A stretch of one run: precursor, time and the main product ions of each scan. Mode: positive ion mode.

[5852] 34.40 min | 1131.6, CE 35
531.2: 235, 571.3: 108, 705.4: 426, 952.5: 327, 989.8: 153, 1009.3: 98, 1046.3: 196, 1047.2: 163, 1069.4: 118, 1086.5: 413, 1087.7: 139, 1100.4: 182, 1114.6: 999

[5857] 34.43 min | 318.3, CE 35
253.4: 10, 261.2: 17, 265.4: 19, 266.4: 21, 269.4: 10, 271.4: 15, 277.3: 15, 283.3: 446, 301.4: 999, 302.2: 17

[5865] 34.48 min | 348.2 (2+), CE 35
105.0: 10, 113.1: 27, 126.1: 17, 144.1: 152, 243.3: 39, 276.9: 11, 284.9: 20, 304.0: 11, 327.7: 633, 329.2: 21, 330.3: 46, 331.2: 13, 336.3: 999, 337.4: 43, 338.6: 24, 348.1: 113, 395.5: 16

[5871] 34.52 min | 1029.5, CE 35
421.4: 106, 475.6: 217, 481.5: 56, 541.3: 90, 598.9: 61, 617.3: 307, 637.4: 59, 668.3: 415, 717.4: 285, 813.6: 181, 841.4: 129, 842.1: 314, 847.7: 117, 885.7: 999, 942.9: 290, 944.1: 660, 944.8: 215, 946.9: 574, 947.5: 64, 948.4: 671, 955.9: 681, 963.2: 181, 969.4: 143, 985.9: 110, 993.4: 110, 1010.7: 189, 1011.6: 905

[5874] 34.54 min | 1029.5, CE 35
441.3: 66, 535.5: 29, 557.6: 157, 629.4: 74, 703.1: 89, 738.0: 90, 745.0: 144, 764.8: 108, 773.7: 76, 815.0: 115, 858.3: 299, 885.8: 225, 903.1: 139, 910.4: 241, 927.7: 135, 943.3: 84, 944.5: 999, 966.5: 547, 972.1: 485, 982.8: 89, 984.7: 139, 993.3: 146, 1011.4: 39

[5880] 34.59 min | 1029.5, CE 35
309.4: 111, 408.6: 45, 434.0: 90, 559.1: 128, 609.8: 128, 673.7: 261, 727.4: 120, 739.8: 27, 788.7: 147, 789.4: 248, 832.5: 165, 867.0: 203, 867.8: 76, 881.3: 240, 885.8: 148, 907.6: 151, 915.1: 335, 925.7: 234, 944.7: 999, 948.4: 170, 950.5: 214, 961.7: 310, 966.6: 578, 967.5: 199, 981.6: 213, 983.6: 855, 993.5: 472, 1010.3: 128, 1011.6: 127

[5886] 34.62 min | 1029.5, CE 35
577.7: 281, 634.4: 143, 638.7: 244, 674.5: 540, 676.4: 210, 689.3: 305, 705.8: 81, 745.2: 93, 752.5: 175, 836.5: 432, 837.7: 237, 841.3: 65, 845.0: 474, 866.9: 129, 867.5: 343, 885.6: 913, 899.2: 334, 943.9: 655, 944.6: 777, 947.1: 296, 948.5: 999, 950.1: 141, 951.7: 219, 961.4: 391, 965.5: 381, 967.2: 352, 968.1: 253, 979.5: 300, 983.1: 244, 984.2: 576, 985.8: 799, 992.4: 348, 1010.8: 206, 1011.4: 221, 1012.6: 269

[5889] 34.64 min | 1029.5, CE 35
393.5: 122, 403.9: 160, 417.5: 340, 507.3: 87, 545.5: 164, 551.3: 107, 580.2: 111, 617.6: 112, 659.5: 112, 727.7: 274, 730.0: 112, 738.5: 171, 745.4: 115, 758.6: 136, 766.0: 235, 822.5: 217, 824.1: 200, 831.5: 103, 832.5: 246, 868.8: 147, 890.5: 209, 897.7: 47, 920.4: 94, 926.0: 116, 938.4: 155, 940.1: 461, 945.0: 999, 945.7: 365, 949.4: 163, 951.4: 256, 952.5: 432, 969.4: 910, 983.5: 195, 984.7: 54, 993.8: 100, 1011.0: 100

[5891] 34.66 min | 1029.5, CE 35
365.4: 22, 377.1: 29, 391.0: 35, 394.6: 13, 405.5: 71, 409.1: 58, 423.3: 333, 441.3: 347, 533.2: 14, 551.3: 41, 581.4: 145, 599.2: 710, 616.3: 34, 617.0: 420, 635.0: 68, 655.2: 94, 673.3: 999, 690.5: 62, 691.2: 141, 709.2: 12, 726.6: 13, 727.3: 30, 797.2: 579, 813.3: 14, 831.2: 50, 835.3: 25, 848.2: 21, 849.2: 262, 852.9: 69, 866.6: 48, 867.2: 201, 967.2: 27, 981.4: 16, 982.3: 12, 993.0: 31, 1011.0: 24

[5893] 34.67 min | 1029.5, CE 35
391.3: 319, 503.4: 285, 578.4: 186, 617.4: 249, 674.6: 731, 677.2: 109, 687.8: 131, 689.4: 146, 690.5: 303, 697.5: 328, 721.5: 404, 745.4: 352, 780.5: 519, 789.8: 817, 802.0: 352, 828.5: 208, 837.8: 114, 838.6: 512, 849.8: 327, 867.8: 805, 885.3: 490, 886.8: 141, 925.4: 382, 926.8: 214, 944.4: 478, 945.2: 152, 950.8: 836, 951.5: 999, 954.4: 201, 966.7: 308, 967.4: 919, 969.9: 222, 984.6: 354, 986.2: 807, 1011.3: 489, 1012.4: 920

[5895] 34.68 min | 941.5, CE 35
318.1: 414, 358.7: 423, 365.1: 299, 377.1: 230, 381.6: 280, 439.6: 266, 449.5: 212, 497.5: 500, 520.4: 269, 545.6: 253, 566.4: 238, 585.7: 230, 601.5: 441, 608.6: 554, 615.3: 261, 625.7: 291, 655.4: 221, 657.2: 999, 665.4: 227, 675.3: 210, 683.7: 236, 751.8: 206, 783.6: 322, 785.9: 488, 804.7: 422, 823.1: 243, 841.4: 205, 845.1: 340, 846.1: 416, 882.7: 292, 895.5: 495, 896.3: 244, 905.3: 236, 920.1: 267, 923.4: 687, 924.0: 198

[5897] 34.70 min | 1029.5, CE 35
365.4: 14, 377.3: 30, 383.5: 13, 391.0: 27, 395.0: 18, 405.5: 74, 409.0: 50, 423.4: 360, 441.3: 363, 458.8: 39, 533.4: 19, 551.4: 26, 552.6: 28, 569.0: 17, 581.4: 130, 598.8: 126, 599.4: 624, 617.0: 439, 620.8: 15, 634.2: 16, 635.2: 69, 655.3: 50, 673.2: 999, 690.9: 212, 727.0: 57, 778.8: 21, 797.2: 564, 830.9: 20, 831.6: 27, 848.4: 39, 849.3: 179, 853.0: 59, 866.5: 31, 867.1: 160, 967.4: 15, 993.0: 30

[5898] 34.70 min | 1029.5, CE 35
373.2: 130, 481.4: 269, 491.6: 66, 521.4: 287, 577.9: 57, 599.7: 121, 611.5: 148, 669.6: 177, 679.8: 330, 680.6: 97, 688.4: 144, 689.6: 169, 691.2: 127, 708.7: 287, 746.5: 67, 779.5: 238, 789.7: 66, 790.8: 155, 885.6: 527, 945.6: 240, 948.0: 56, 951.8: 999, 984.5: 126, 986.5: 196, 1011.6: 300, 1012.8: 276, 1014.4: 472

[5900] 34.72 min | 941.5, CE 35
310.2: 265, 367.4: 199, 377.1: 463, 378.0: 180, 439.1: 142, 441.5: 152, 497.4: 577, 498.8: 304, 530.4: 182, 545.4: 177, 587.5: 160, 601.1: 217, 657.4: 964, 675.1: 240, 715.9: 143, 737.2: 162, 742.3: 227, 752.3: 259, 753.3: 246, 767.5: 384, 768.5: 193, 776.6: 166, 795.4: 319, 797.6: 344, 808.4: 610, 812.5: 158, 815.4: 331, 832.6: 407, 844.4: 401, 855.0: 176, 857.0: 172, 860.9: 145, 879.7: 220, 895.4: 283, 922.6: 999, 923.6: 310

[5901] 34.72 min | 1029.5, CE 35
334.2: 859, 396.0: 448, 525.5: 559, 556.4: 195, 564.6: 97, 674.1: 85, 675.8: 486, 738.2: 335, 751.6: 340, 754.9: 308, 799.4: 226, 833.7: 241, 839.5: 619, 851.8: 797, 868.7: 257, 890.4: 119, 911.4: 999, 925.5: 919, 926.4: 478, 942.2: 350, 943.4: 578, 945.9: 179, 946.6: 320, 969.2: 574, 985.4: 222, 994.1: 191, 1012.7: 395, 1013.6: 398

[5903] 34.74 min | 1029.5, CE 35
377.1: 33, 391.2: 23, 394.9: 25, 405.5: 86, 408.9: 73, 423.4: 321, 441.3: 360, 458.7: 30, 535.0: 17, 551.2: 28, 552.6: 14, 569.0: 14, 581.4: 161, 599.2: 745, 616.3: 41, 617.0: 375, 629.2: 13, 635.0: 82, 655.2: 109, 673.3: 999, 690.3: 50, 691.0: 179, 727.1: 42, 797.2: 621, 813.4: 16, 831.2: 47, 835.0: 29, 848.5: 47, 849.2: 172, 853.0: 65, 866.2: 18, 867.1: 229, 967.2: 19, 993.3: 42, 1010.2: 13, 1011.1: 19

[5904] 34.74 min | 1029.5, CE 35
456.1: 200, 509.4: 295, 551.1: 121, 581.3: 99, 600.5: 240, 617.3: 212, 618.7: 208, 627.8: 260, 648.4: 127, 722.0: 125, 769.6: 304, 779.6: 720, 790.6: 306, 831.6: 288, 833.7: 309, 867.0: 664, 867.7: 561, 883.9: 308, 885.6: 999, 897.3: 369, 900.7: 461, 939.3: 99, 945.4: 760, 951.3: 92, 952.0: 573, 962.0: 197, 967.5: 501, 984.2: 163, 988.2: 665, 996.9: 336, 1009.6: 46, 1012.2: 238

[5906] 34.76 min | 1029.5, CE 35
564.6: 230, 656.3: 377, 670.4: 325, 673.4: 375, 685.7: 263, 690.4: 187, 691.3: 312, 744.2: 75, 814.0: 327, 814.7: 66, 833.4: 175, 850.6: 373, 852.2: 999, 861.0: 487, 867.1: 133, 868.3: 457, 869.2: 314, 872.4: 757, 912.2: 717, 925.2: 321, 943.4: 118, 946.5: 458, 953.0: 145, 968.2: 427, 969.2: 193, 977.8: 157, 987.3: 347, 990.4: 371, 994.2: 526, 995.4: 417, 999.1: 118

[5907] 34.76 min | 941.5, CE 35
339.0: 181, 377.3: 496, 403.0: 181, 439.2: 195, 479.3: 269, 496.9: 250, 497.5: 342, 498.3: 310, 499.6: 187, 511.4: 196, 587.3: 170, 597.5: 190, 601.3: 200, 633.6: 280, 639.3: 200, 645.6: 218, 657.3: 999, 658.0: 240, 691.3: 238, 697.3: 354, 699.3: 281, 759.6: 203, 769.8: 190, 780.6: 170, 795.6: 180, 808.3: 231, 809.6: 424, 848.2: 277, 862.0: 329, 891.4: 195, 894.9: 653, 897.3: 223, 898.0: 217, 913.4: 983, 916.5: 403, 923.4: 779

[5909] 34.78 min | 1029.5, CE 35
351.2: 20, 377.1: 18, 391.1: 31, 394.8: 25, 405.4: 91, 408.4: 17, 409.0: 42, 423.3: 454, 441.3: 460, 458.6: 16, 533.5: 28, 551.2: 27, 552.5: 21, 581.4: 187, 598.7: 49, 599.3: 784, 616.4: 71, 617.0: 455, 634.4: 20, 635.1: 81, 637.4: 26, 655.2: 78, 673.2: 999, 690.1: 25, 691.0: 226, 709.1: 21, 726.9: 71, 797.2: 677, 831.4: 51, 848.8: 147, 849.4: 112, 853.2: 57, 867.1: 289, 967.1: 27, 993.2: 39, 1010.4: 18

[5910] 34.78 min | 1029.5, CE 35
333.4: 177, 341.4: 214, 423.2: 126, 522.3: 420, 570.5: 146, 617.6: 291, 627.3: 115, 647.5: 207, 675.4: 277, 764.5: 501, 782.5: 216, 784.3: 157, 789.6: 262, 790.3: 473, 798.1: 450, 820.7: 288, 824.6: 355, 863.8: 113, 867.1: 296, 868.2: 123, 872.5: 296, 885.8: 881, 886.9: 317, 924.7: 267, 929.5: 322, 930.4: 113, 945.6: 415, 948.4: 364, 951.7: 552, 961.5: 751, 965.5: 444, 967.7: 999, 969.3: 131, 983.3: 539, 1011.6: 582, 1012.7: 286

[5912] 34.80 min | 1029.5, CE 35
299.4: 120, 356.5: 127, 534.3: 136, 569.4: 132, 617.7: 165, 627.5: 64, 661.5: 167, 675.7: 102, 678.3: 118, 691.7: 100, 693.4: 302, 747.3: 58, 792.5: 579, 835.3: 169, 840.6: 154, 886.5: 874, 916.7: 138, 928.2: 150, 946.4: 617, 950.7: 617, 963.5: 639, 985.2: 278, 987.4: 202, 999.0: 198, 1003.3: 621, 1016.2: 999

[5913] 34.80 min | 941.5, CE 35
299.7: 91, 377.1: 240, 381.9: 171, 401.4: 99, 403.2: 121, 439.1: 279, 497.4: 999, 498.3: 610, 555.0: 263, 597.2: 389, 603.4: 288, 615.0: 82, 632.9: 138, 640.5: 93, 656.9: 160, 657.6: 118, 671.7: 77, 679.6: 120, 703.5: 88, 717.0: 148, 725.3: 91, 738.3: 88, 755.6: 136, 778.9: 102, 795.1: 584, 808.4: 323, 810.6: 109, 833.1: 271, 867.3: 177, 889.1: 145, 895.5: 619, 907.0: 174, 909.2: 361, 913.3: 113, 917.6: 185, 922.5: 129

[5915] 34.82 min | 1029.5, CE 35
365.3: 25, 383.5: 18, 391.0: 29, 395.0: 28, 405.4: 87, 409.1: 31, 423.4: 354, 441.3: 454, 459.0: 35, 533.3: 44, 535.1: 18, 551.4: 32, 552.6: 19, 581.4: 173, 599.3: 781, 616.4: 61, 617.0: 522, 635.0: 85, 655.3: 101, 673.2: 999, 690.1: 21, 691.0: 192, 727.1: 64, 778.9: 17, 796.6: 50, 797.2: 584, 813.4: 23, 831.1: 44, 835.1: 30, 848.3: 45, 849.1: 235, 852.9: 78, 867.0: 224, 982.7: 17, 993.2: 57, 1010.9: 22

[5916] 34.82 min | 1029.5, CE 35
455.5: 253, 479.3: 252, 542.4: 204, 544.5: 194, 574.6: 122, 581.6: 228, 604.0: 236, 626.8: 208, 669.6: 134, 674.2: 171, 692.2: 140, 739.6: 315, 758.6: 349, 764.0: 348, 820.4: 142, 832.7: 113, 840.6: 179, 849.8: 369, 867.3: 140, 885.5: 999, 901.8: 703, 925.6: 144, 941.7: 192, 944.6: 144, 945.3: 513, 948.4: 220, 951.6: 684, 952.6: 173, 966.5: 473, 983.3: 313, 984.6: 150, 985.5: 165, 987.3: 183, 998.7: 176, 1011.2: 116, 1012.6: 645

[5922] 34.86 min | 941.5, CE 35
378.6: 499, 438.9: 128, 439.8: 274, 497.9: 232, 499.3: 216, 518.5: 150, 544.6: 90, 546.4: 205, 550.5: 300, 560.2: 170, 579.3: 277, 595.6: 126, 597.1: 999, 598.3: 142, 601.4: 139, 602.2: 103, 603.9: 329, 615.2: 475, 616.1: 317, 618.0: 99, 650.2: 219, 658.4: 128, 660.5: 86, 709.6: 291, 738.4: 94, 778.0: 239, 780.7: 186, 796.1: 745, 820.6: 297, 832.7: 621, 874.4: 176, 879.6: 425, 881.6: 342, 896.0: 303, 904.7: 86, 924.2: 341

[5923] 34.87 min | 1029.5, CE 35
414.5: 679, 603.5: 137, 614.0: 305, 689.2: 922, 705.6: 116, 706.5: 99, 717.5: 187, 729.4: 281, 739.4: 276, 781.1: 355, 783.4: 123, 788.2: 620, 789.6: 934, 821.6: 799, 841.3: 516, 849.7: 127, 857.0: 479, 866.5: 400, 867.4: 103, 870.3: 296, 873.4: 134, 880.8: 218, 885.7: 302, 893.6: 102, 927.1: 354, 944.5: 758, 950.6: 217, 951.7: 366, 960.8: 999, 965.2: 899, 966.4: 389, 983.8: 626, 984.6: 336, 993.4: 361, 1010.6: 450, 1011.6: 144

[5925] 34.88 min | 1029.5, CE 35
332.4: 203, 350.3: 161, 475.5: 204, 600.5: 242, 632.2: 365, 647.7: 83, 669.7: 880, 674.5: 300, 680.9: 334, 701.9: 268, 790.0: 256, 853.8: 210, 867.6: 373, 886.9: 339, 891.4: 115, 893.1: 103, 925.6: 258, 943.6: 314, 945.4: 171, 948.5: 410, 951.5: 778, 967.2: 495, 979.3: 650, 984.1: 266, 985.7: 346, 998.2: 316, 1010.0: 148, 1011.2: 789, 1012.8: 999

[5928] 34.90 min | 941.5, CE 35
382.4: 387, 481.7: 162, 503.9: 190, 527.9: 238, 582.6: 218, 597.4: 468, 598.1: 140, 603.1: 327, 604.6: 153, 612.2: 162, 615.2: 161, 616.2: 162, 621.3: 189, 665.6: 123, 676.4: 202, 712.5: 135, 737.4: 174, 745.8: 116, 762.3: 117, 788.1: 121, 795.3: 999, 796.3: 538, 807.3: 102, 809.6: 94, 818.1: 190, 829.4: 139, 857.3: 203, 862.1: 128, 879.5: 256, 895.3: 121, 896.4: 962, 905.5: 211, 906.8: 212, 918.8: 94, 922.6: 148, 924.5: 269

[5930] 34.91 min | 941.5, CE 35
280.4: 302, 394.7: 545, 407.2: 173, 421.8: 161, 440.4: 999, 441.2: 161, 495.5: 166, 498.6: 216, 581.4: 260, 609.4: 239, 665.8: 340, 674.1: 590, 676.4: 326, 678.0: 557, 697.8: 312, 723.4: 227, 726.2: 184, 795.1: 160, 796.1: 223, 796.9: 553, 797.6: 804, 810.6: 189, 811.9: 233, 814.8: 212, 819.1: 337, 825.6: 300, 857.8: 414, 870.7: 201, 897.0: 637, 897.9: 451, 899.4: 226, 906.9: 716, 907.7: 270, 910.5: 192, 925.4: 480, 926.6: 290

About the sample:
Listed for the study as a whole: Medicago truncatula, blank sample
MS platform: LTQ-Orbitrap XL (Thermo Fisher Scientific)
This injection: treatment: 34S-labeled; organism: Medicago truncatula; cultivar: Jemalong A17; tissue: shoot
Data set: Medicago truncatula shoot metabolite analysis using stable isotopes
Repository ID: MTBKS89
